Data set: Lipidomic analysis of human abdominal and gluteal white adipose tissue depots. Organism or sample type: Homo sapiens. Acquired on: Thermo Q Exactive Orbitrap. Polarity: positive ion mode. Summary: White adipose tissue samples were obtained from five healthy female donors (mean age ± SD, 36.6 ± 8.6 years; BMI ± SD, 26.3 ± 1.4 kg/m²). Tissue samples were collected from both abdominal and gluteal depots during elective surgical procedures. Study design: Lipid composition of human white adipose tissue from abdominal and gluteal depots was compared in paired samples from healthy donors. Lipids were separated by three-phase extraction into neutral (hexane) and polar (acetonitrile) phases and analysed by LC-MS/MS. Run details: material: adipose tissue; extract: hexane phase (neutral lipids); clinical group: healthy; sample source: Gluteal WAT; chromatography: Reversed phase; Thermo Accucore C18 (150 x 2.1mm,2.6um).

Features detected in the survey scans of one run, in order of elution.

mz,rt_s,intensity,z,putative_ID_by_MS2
844.807,1128,3.9e6,1,
909.771,1128,3.3e6,-,
899.712,1128,2.9e6,1,
866.675,1128,2.9e6,-,
969.715,1128,2.3e6,1,
844.847,1128,1.8e6,-,
894.754,1131,8.6e7,1,
946.785,1131,5.0e7,1,
888.765,1131,5.0e6,1,C55H98O7 [M+NH4]+
756.700,1131,2.1e6,-,
951.738,1131,1.9e6,1,
853.731,1133,1.5e6,-,
806.724,1136,1.6e8,1,TG 47:2; C50H92O6 [M+NH4]+
875.709,1136,2.8e7,1,C55H96O6 [M+Na]+
891.685,1136,5.7e6,1,
870.825,1136,2.8e6,-,
943.697,1136,1.9e6,-,
870.641,1136,1.7e6,-,
920.770,1138,1.3e8,1,
868.739,1138,4.0e7,1,TG 52:6; C55H94O6 [M+NH4]+
811.680,1138,7.4e6,1,C50H92O6 [M+Na]+
925.724,1138,5.6e6,1,
908.770,1138,5.0e6,-,TG 55:7; C58H98O6 [M+NH4]+
972.799,1138,3.6e6,1,TG 60:10; C63H102O6 [M+NH4]+
873.693,1138,2.0e6,1,C55H94NaO6+
832.740,1141,2.2e8,1,TG 49:3; C52H94O6 [M+NH4]+
780.708,1141,9.7e7,1,TG 45:1; C48H90O6 [M+NH4]+
837.695,1144,1.1e7,1,
785.662,1144,5.0e6,1,C48H90NaO6+
912.763,1144,2.2e6,1,
853.667,1144,1.7e6,1,C52H94KO6+
900.789,1146,8.0e6,-,
863.710,1146,7.4e6,1,C54H96O6 [M+Na]+
889.726,1146,3.8e6,1,
804.779,1146,1.6e6,-,
858.755,1149,1.3e8,1,TG 51:4; C54H96O6 [M+NH4]+
884.770,1149,7.0e7,1,
948.801,1151,5.9e7,1,
754.693,1151,2.4e7,1,TG 43:0; C46H88O6 [M+NH4]+
927.741,1151,1.4e7,1,C59H100O6 [M+Na]+
